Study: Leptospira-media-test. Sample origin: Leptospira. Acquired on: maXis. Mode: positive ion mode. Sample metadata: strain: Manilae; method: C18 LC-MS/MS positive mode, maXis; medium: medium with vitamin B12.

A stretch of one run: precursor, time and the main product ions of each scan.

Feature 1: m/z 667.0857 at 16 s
365.1057 / 187; 622.0284 / 1000; 623.0318 / 164

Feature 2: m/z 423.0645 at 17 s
164.9283 / 43; 185.0423 / 131; 203.0527 / 311; 365.1060 / 1000; 366.1071 / 132

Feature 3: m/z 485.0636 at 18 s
142.9470 / 84; 164.9260 / 60; 185.0411 / 96; 203.0532 / 276; 365.1054 / 1000; 366.1076 / 146; 367.1120 / 66

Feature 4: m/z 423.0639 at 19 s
164.9286 / 52; 185.0432 / 123; 203.0533 / 354; 365.1060 / 1000; 366.1071 / 147

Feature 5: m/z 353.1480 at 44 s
133.0172 / 168; 151.0278 / 234; 171.0330 / 103; 173.0493 / 161; 189.0435 / 233; 191.0586 / 757; 207.0555 / 271; 209.0695 / 1000; 219.0546 / 877; 237.0647 / 963

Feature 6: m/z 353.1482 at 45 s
112.9910 / 102; 133.0184 / 200; 151.0297 / 163; 173.0506 / 142; 189.0449 / 306; 191.0594 / 607; 207.0527 / 227; 209.0682 / 1000; 219.0556 / 897; 237.0641 / 912

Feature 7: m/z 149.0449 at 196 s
73.0478 / 180; 75.0272 / 302; 91.0583 / 223; 93.0369 / 207; 115.0030 / 304; 122.9946 / 64; 133.0139 / 1000; 134.0143 / 135; 138.9893 / 110; 149.0437 / 109

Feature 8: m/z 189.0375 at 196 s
133.0131 / 136; 149.0446 / 167; 151.0240 / 654; 152.0234 / 71; 167.0547 / 181; 169.0350 / 1000; 170.0357 / 120; 171.0343 / 60

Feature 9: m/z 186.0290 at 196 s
132.9633 / 247; 133.0129 / 103; 149.0450 / 187; 150.9725 / 292; 151.0237 / 473; 152.0262 / 96; 167.0551 / 254; 168.9829 / 270; 169.0353 / 1000; 171.0347 / 89

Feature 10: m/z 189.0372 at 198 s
133.0141 / 185; 149.0447 / 116; 151.0239 / 545; 152.0227 / 56; 167.0562 / 204; 169.0344 / 1000; 170.0347 / 99; 171.0337 / 53

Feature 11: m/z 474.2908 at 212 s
89.0602 / 996; 133.0857 / 854; 245.0673 / 655; 261.1301 / 790; 263.0790 / 843; 305.1553 / 771; 349.1855 / 734; 437.2355 / 581; 454.2244 / 1000; 471.2329 / 610

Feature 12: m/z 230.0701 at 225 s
77.0381 / 44; 95.0496 / 50; 105.0341 / 1000; 106.0376 / 72; 149.0598 / 850; 150.0628 / 95; 160.9905 / 51; 179.0026 / 106; 197.0118 / 148; 215.0223 / 244

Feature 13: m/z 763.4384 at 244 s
89.0605 / 459; 133.0862 / 1000; 177.1129 / 574; 287.1510 / 123; 331.1756 / 154; 349.1796 / 122; 393.2105 / 134; 437.2397 / 157; 481.2625 / 194; 525.2880 / 160

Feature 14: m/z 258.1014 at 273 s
105.0341 / 1000; 106.0368 / 109; 163.0753 / 494; 164.0782 / 53; 179.0018 / 90; 197.0113 / 66; 215.0231 / 158

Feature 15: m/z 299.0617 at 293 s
131.0607 / 56; 145.0653 / 58; 225.0452 / 140; 265.0207 / 104; 266.9980 / 279; 281.0539 / 194; 283.0301 / 474; 284.0319 / 128; 285.0287 / 101; 299.0625 / 1000

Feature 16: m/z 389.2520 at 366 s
106.0670 / 114; 223.0116 / 57; 241.0263 / 56; 243.0032 / 42; 371.0510 / 148; 372.0520 / 46; 373.0284 / 45; 389.2501 / 1000

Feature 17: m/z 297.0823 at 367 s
225.0426 / 385; 226.0438 / 80; 265.0200 / 207; 266.9994 / 514; 267.9990 / 123; 268.9969 / 69; 281.0506 / 235; 283.0302 / 1000; 284.0308 / 237; 285.0276 / 123

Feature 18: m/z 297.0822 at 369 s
225.0428 / 425; 226.0443 / 74; 265.0192 / 237; 266.9988 / 616; 267.9992 / 142; 268.9957 / 89; 281.0504 / 243; 283.0305 / 1000; 284.0301 / 272; 285.0275 / 151

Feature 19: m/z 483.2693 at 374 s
83.0876 / 56; 98.9858 / 68; 135.1183 / 50; 155.0095 / 193; 173.0215 / 117; 219.2120 / 56; 311.2561 / 1000; 312.2621 / 222; 371.0424 / 79; 417.1661 / 47

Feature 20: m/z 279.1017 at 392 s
152.0623 / 209; 165.0709 / 210; 167.0846 / 1000; 168.0882 / 190; 177.0715 / 370; 178.0775 / 611; 179.0838 / 294; 195.0806 / 690; 205.0740 / 264; 223.0749 / 390

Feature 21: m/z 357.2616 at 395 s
105.0354 / 153; 120.0790 / 35; 163.0760 / 128; 357.2618 / 1000

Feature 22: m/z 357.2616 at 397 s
91.0558 / 51; 105.0337 / 189; 163.0746 / 208; 343.0014 / 82; 357.2611 / 1000

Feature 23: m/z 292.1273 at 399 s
193.0155 / 192; 207.0311 / 105; 209.0092 / 220; 211.0269 / 820; 212.0277 / 162; 225.0436 / 872; 226.0437 / 203; 227.0218 / 1000; 228.0220 / 137; 229.0180 / 122

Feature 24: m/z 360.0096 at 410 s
105.0342 / 740; 106.0383 / 65; 163.0756 / 1000; 164.0784 / 111

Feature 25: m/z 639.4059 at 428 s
133.0872 / 48; 177.1156 / 47; 311.2623 / 70; 637.1154 / 116; 639.4082 / 1000

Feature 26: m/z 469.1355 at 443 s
89.0578 / 78; 287.0044 / 68; 357.0702 / 74; 469.1377 / 1000

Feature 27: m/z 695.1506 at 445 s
184.0729 / 81; 283.2614 / 188; 481.2670 / 46; 529.0957 / 87; 569.3088 / 51; 664.4017 / 46; 695.1489 / 1000

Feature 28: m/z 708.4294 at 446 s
89.0595 / 53; 133.0842 / 142; 283.2191 / 49; 283.2629 / 626; 284.2664 / 53; 309.2809 / 63; 705.4205 / 141; 705.9152 / 258; 706.4179 / 108; 708.4250 / 1000

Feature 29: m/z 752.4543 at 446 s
89.0606 / 68; 133.0860 / 186; 177.1113 / 84; 283.2638 / 514; 284.2686 / 107; 525.2843 / 50; 749.4406 / 153; 749.9528 / 114; 750.4515 / 78; 752.4539 / 1000

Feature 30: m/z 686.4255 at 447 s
89.0623 / 79; 133.0854 / 142; 283.2628 / 1000; 284.2649 / 130; 285.2712 / 73; 309.2824 / 86; 683.4044 / 358; 683.9027 / 163; 684.4172 / 77; 684.9075 / 99

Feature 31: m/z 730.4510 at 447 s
89.0607 / 126; 133.0860 / 263; 177.1126 / 164; 283.2632 / 1000; 284.2666 / 303; 309.2797 / 116; 481.2678 / 98; 727.4289 / 263; 727.9301 / 275; 728.4399 / 97

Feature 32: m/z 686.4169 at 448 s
89.0608 / 37; 133.0842 / 107; 177.1138 / 59; 283.2623 / 480; 284.2646 / 100; 309.2762 / 112; 683.4045 / 121; 683.9028 / 70; 684.4055 / 57; 686.4125 / 1000

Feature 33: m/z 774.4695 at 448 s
89.0611 / 95; 133.0854 / 173; 283.2635 / 414; 284.2644 / 100; 481.2645 / 95; 771.4430 / 115; 771.9569 / 108; 772.4470 / 52; 772.9555 / 44; 774.4641 / 1000

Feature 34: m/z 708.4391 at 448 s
89.0606 / 138; 133.0866 / 242; 177.1101 / 90; 283.2638 / 1000; 284.2661 / 123; 309.2819 / 141; 481.2642 / 118; 569.3211 / 78; 705.4160 / 260; 705.9172 / 175

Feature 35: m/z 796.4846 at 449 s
89.0617 / 51; 133.0843 / 72; 177.1105 / 28; 283.2617 / 445; 284.2654 / 99; 793.4728 / 120; 793.9817 / 109; 794.4785 / 105; 794.9807 / 37; 796.4773 / 1000

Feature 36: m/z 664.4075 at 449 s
133.0882 / 130; 184.0762 / 115; 283.2619 / 679; 284.2663 / 148; 309.2793 / 175; 339.2902 / 94; 661.3893 / 282; 661.8927 / 156; 662.4033 / 94; 664.3986 / 1000

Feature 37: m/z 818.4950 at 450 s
89.0608 / 100; 133.0870 / 108; 177.1133 / 57; 283.2624 / 713; 284.2655 / 225; 437.2327 / 59; 815.4991 / 156; 815.9874 / 145; 816.4782 / 86; 818.4916 / 1000

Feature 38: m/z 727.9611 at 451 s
133.0851 / 177; 137.0466 / 48; 177.1122 / 118; 283.1808 / 56; 283.2637 / 1000; 284.2684 / 102; 481.2590 / 58; 525.2825 / 101; 569.3146 / 51; 724.4268 / 50

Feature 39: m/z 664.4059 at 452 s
89.0608 / 82; 133.0840 / 68; 283.2638 / 593; 284.2654 / 190; 309.2794 / 164; 622.0374 / 117; 661.3932 / 280; 661.8967 / 132; 662.3947 / 100; 664.3996 / 1000

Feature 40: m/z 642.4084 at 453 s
89.0612 / 183; 133.0843 / 390; 177.1135 / 117; 283.2639 / 1000; 284.2673 / 372; 309.2803 / 496; 310.2763 / 103; 639.3760 / 218; 639.8774 / 205; 640.3918 / 96

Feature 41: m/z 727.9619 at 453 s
89.0594 / 95; 133.0872 / 264; 137.0608 / 53; 177.1112 / 79; 221.1347 / 54; 255.2270 / 64; 283.2627 / 1000; 284.2693 / 122; 309.2812 / 143; 310.2791 / 54

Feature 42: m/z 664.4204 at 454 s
133.0870 / 343; 177.1156 / 83; 283.2633 / 1000; 284.2665 / 212; 309.2778 / 207; 339.2911 / 119; 481.2590 / 113; 622.0355 / 111; 661.3953 / 275; 661.8965 / 181

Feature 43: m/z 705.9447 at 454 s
89.0616 / 85; 133.0841 / 240; 177.1149 / 165; 184.0756 / 118; 283.2642 / 1000; 284.2638 / 118; 309.2769 / 121; 310.2855 / 62; 349.1841 / 88; 481.2558 / 64

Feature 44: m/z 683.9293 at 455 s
89.0619 / 131; 133.0852 / 233; 177.1079 / 80; 184.0750 / 268; 251.0840 / 55; 283.2630 / 1000; 284.2648 / 152; 309.2803 / 122; 310.2829 / 103; 680.4069 / 89

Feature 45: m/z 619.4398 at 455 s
331.9536 / 90; 393.9708 / 213; 413.9764 / 131; 415.9721 / 128; 455.9876 / 181; 475.9931 / 224; 477.9889 / 405; 540.0074 / 1000; 558.0175 / 382; 619.4399 / 487

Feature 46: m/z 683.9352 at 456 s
133.0835 / 136; 177.1116 / 148; 184.0721 / 295; 283.2639 / 1000; 284.2659 / 91; 309.2787 / 275; 393.2164 / 133; 680.0641 / 96; 680.4064 / 136; 681.0713 / 91

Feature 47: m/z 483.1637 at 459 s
89.0593 / 36; 133.0861 / 112; 134.0922 / 42; 177.1096 / 78; 195.1180 / 34; 283.1744 / 113; 361.1349 / 45; 483.1620 / 1000

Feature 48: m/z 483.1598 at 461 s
89.0603 / 85; 133.0859 / 145; 177.1102 / 52; 283.1744 / 71; 361.1281 / 63; 483.1578 / 1000

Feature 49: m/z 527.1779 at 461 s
133.0852 / 53; 283.2670 / 61; 357.0681 / 63; 524.1442 / 107; 525.1424 / 97; 525.3489 / 182; 527.1786 / 1000

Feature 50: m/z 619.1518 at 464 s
351.9611 / 99; 393.9709 / 183; 413.9774 / 119; 415.9725 / 133; 455.9865 / 212; 475.9940 / 223; 477.9894 / 373; 540.0052 / 1000; 558.0164 / 372; 619.1520 / 389

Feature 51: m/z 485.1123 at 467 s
223.0624 / 90; 224.0634 / 39; 225.0564 / 105; 226.0466 / 45; 299.0620 / 58; 300.0625 / 39; 301.0609 / 102; 302.0587 / 51; 357.0666 / 47; 485.1133 / 1000

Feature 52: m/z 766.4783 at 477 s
133.0850 / 171; 311.2941 / 351; 415.0371 / 122; 525.2855 / 94; 763.4625 / 150; 763.9558 / 74; 766.4686 / 1000

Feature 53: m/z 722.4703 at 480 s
133.0833 / 168; 144.0691 / 218; 311.2958 / 1000; 312.2986 / 125; 719.4406 / 189; 720.9260 / 105

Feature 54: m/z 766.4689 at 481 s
133.0859 / 140; 177.1127 / 66; 311.2942 / 621; 312.2997 / 110; 357.0522 / 63; 419.2241 / 70; 603.1305 / 91; 763.4556 / 104; 763.9634 / 104; 766.4675 / 1000

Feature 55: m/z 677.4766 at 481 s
311.2953 / 135; 312.2994 / 23; 675.4319 / 24; 675.5686 / 32; 675.8979 / 29; 677.4821 / 1000

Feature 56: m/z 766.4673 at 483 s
89.0614 / 58; 311.2488 / 41; 311.2961 / 487; 312.2964 / 156; 313.2994 / 49; 393.2085 / 48; 763.4612 / 156; 763.9644 / 99; 764.4760 / 55; 766.4693 / 1000

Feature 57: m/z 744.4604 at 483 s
133.0850 / 97; 311.2964 / 629; 312.2969 / 129; 423.2466 / 52; 481.2672 / 60; 605.5668 / 56; 606.5506 / 50; 741.4511 / 90; 741.9496 / 87; 744.4573 / 1000

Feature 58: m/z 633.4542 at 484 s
133.0846 / 32; 299.0660 / 35; 311.2929 / 112; 312.3019 / 33; 345.2391 / 40; 355.0695 / 43; 633.4563 / 1000

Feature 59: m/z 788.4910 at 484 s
89.0581 / 42; 177.1135 / 51; 311.2941 / 442; 312.2984 / 137; 313.3011 / 44; 785.1557 / 62; 785.4740 / 78; 786.1505 / 98; 788.4835 / 1000

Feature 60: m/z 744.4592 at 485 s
133.0865 / 109; 283.1801 / 41; 311.2925 / 586; 312.2985 / 91; 423.2466 / 50; 437.2385 / 60; 741.4343 / 75; 741.9498 / 66; 742.4504 / 61; 744.4520 / 1000
